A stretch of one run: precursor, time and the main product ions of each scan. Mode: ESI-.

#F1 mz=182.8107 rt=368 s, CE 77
m/z | 182.811 | 80.917 | 59.014 | 83.025
abundance | 999 | 512 | 306 | 273

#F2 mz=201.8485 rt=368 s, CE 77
m/z | 61.988 | 123.903 | 57.976 | 59.014
abundance | 999 | 78 | 46 | 41

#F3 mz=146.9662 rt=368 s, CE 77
m/z | 61.988 | 45.994
abundance | 999 | 51

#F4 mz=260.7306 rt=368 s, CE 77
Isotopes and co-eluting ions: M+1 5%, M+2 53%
m/z | 80.917 | 78.919 | 260.731 | 116.935
abundance | 999 | 733 | 472 | 51

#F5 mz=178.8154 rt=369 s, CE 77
m/z | 178.815 | 80.917 | 78.919
abundance | 999 | 235 | 187

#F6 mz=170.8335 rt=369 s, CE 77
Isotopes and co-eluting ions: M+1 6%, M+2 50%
m/z | 170.833 | 60.248 | 54.473 | 85.387 | 67.638 | 149.385 | 48.996
abundance | 999 | 30 | 28 | 26 | 24 | 23 | 22

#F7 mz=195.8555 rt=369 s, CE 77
m/z | 61.988 | 45.994
abundance | 999 | 42

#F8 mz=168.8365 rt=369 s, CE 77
m/z | 168.837 | 50.852 | 42.015 | 44.342 | 42.763 | 80.172 | 121.619 | 48.005 | 76.717
abundance | 999 | 56 | 55 | 53 | 48 | 48 | 47 | 47 | 46

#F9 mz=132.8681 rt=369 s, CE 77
m/z | 132.868 | 126.886 | 84.635 | 55.989 | 93.510 | 128.652
abundance | 999 | 14 | 14 | 13 | 12 | 12

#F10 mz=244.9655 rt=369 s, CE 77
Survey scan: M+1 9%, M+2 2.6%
m/z | 59.014 | 61.989 | 222.224
abundance | 999 | 396 | 42

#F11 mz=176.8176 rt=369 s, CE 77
m/z | 176.818 | 78.919
abundance | 999 | 480

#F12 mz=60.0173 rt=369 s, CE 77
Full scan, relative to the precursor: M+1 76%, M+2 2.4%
m/z | 60.017
abundance | 999

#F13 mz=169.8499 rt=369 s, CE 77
m/z | 169.850 | 80.917 | 78.919 | 153.066 | 72.009
abundance | 999 | 407 | 241 | 191 | 111

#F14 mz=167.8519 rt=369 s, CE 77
m/z | 167.852 | 78.919 | 74.584 | 50.545 | 45.618 | 122.537 | 94.079
abundance | 999 | 843 | 86 | 78 | 68 | 60 | 58

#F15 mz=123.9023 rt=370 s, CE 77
m/z | 123.902 | 76.649 | 121.809 | 69.252 | 120.820 | 43.553
abundance | 999 | 23 | 22 | 21 | 21 | 19

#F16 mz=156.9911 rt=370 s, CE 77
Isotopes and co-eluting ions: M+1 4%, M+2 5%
m/z | 59.014 | 112.922 | 95.393 | 41.697 | 90.398 | 62.271 | 40.570 | 59.426 | 43.050
abundance | 999 | 90 | 84 | 63 | 61 | 60 | 59 | 58 | 51

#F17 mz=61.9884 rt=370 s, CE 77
m/z | 61.988 | 45.994
abundance | 999 | 64

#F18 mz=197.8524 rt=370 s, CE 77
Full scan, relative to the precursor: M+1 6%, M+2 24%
m/z | 61.988
abundance | 999

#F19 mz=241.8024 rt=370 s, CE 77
m/z | 61.989
abundance | 999

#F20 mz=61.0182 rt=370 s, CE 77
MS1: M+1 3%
m/z | 61.018 | 42.985
abundance | 999 | 5

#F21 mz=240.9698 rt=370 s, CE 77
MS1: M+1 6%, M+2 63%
m/z | 59.014 | 61.989
abundance | 999 | 74

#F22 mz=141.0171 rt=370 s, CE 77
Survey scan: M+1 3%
m/z | 59.014
abundance | 999

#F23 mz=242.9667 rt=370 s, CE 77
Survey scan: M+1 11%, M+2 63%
m/z | 59.014 | 61.988
abundance | 999 | 179

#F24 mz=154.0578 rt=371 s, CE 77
m/z | 48.000 | 154.058
abundance | 999 | 51

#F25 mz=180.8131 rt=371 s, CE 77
m/z | 180.813 | 80.917 | 78.919 | 83.025
abundance | 999 | 461 | 87 | 45

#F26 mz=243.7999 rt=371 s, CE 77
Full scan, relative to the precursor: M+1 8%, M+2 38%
m/z | 61.988 | 59.014 | 243.801
abundance | 999 | 99 | 70

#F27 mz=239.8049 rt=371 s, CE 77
m/z | 61.988
abundance | 999

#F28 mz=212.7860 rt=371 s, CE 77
m/z | 78.919 | 212.786 | 114.936 | 123.902
abundance | 999 | 395 | 185 | 85

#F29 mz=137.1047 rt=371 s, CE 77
m/z | 137.105 | 40.049 | 93.034 | 40.991
abundance | 999 | 23 | 21 | 18

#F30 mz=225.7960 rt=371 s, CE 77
m/z | 125.900 | 127.898 | 123.902 | 225.796 | 61.989
abundance | 999 | 279 | 223 | 207 | 63

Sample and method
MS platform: Thermo Orbitrap Exploris 240
Sample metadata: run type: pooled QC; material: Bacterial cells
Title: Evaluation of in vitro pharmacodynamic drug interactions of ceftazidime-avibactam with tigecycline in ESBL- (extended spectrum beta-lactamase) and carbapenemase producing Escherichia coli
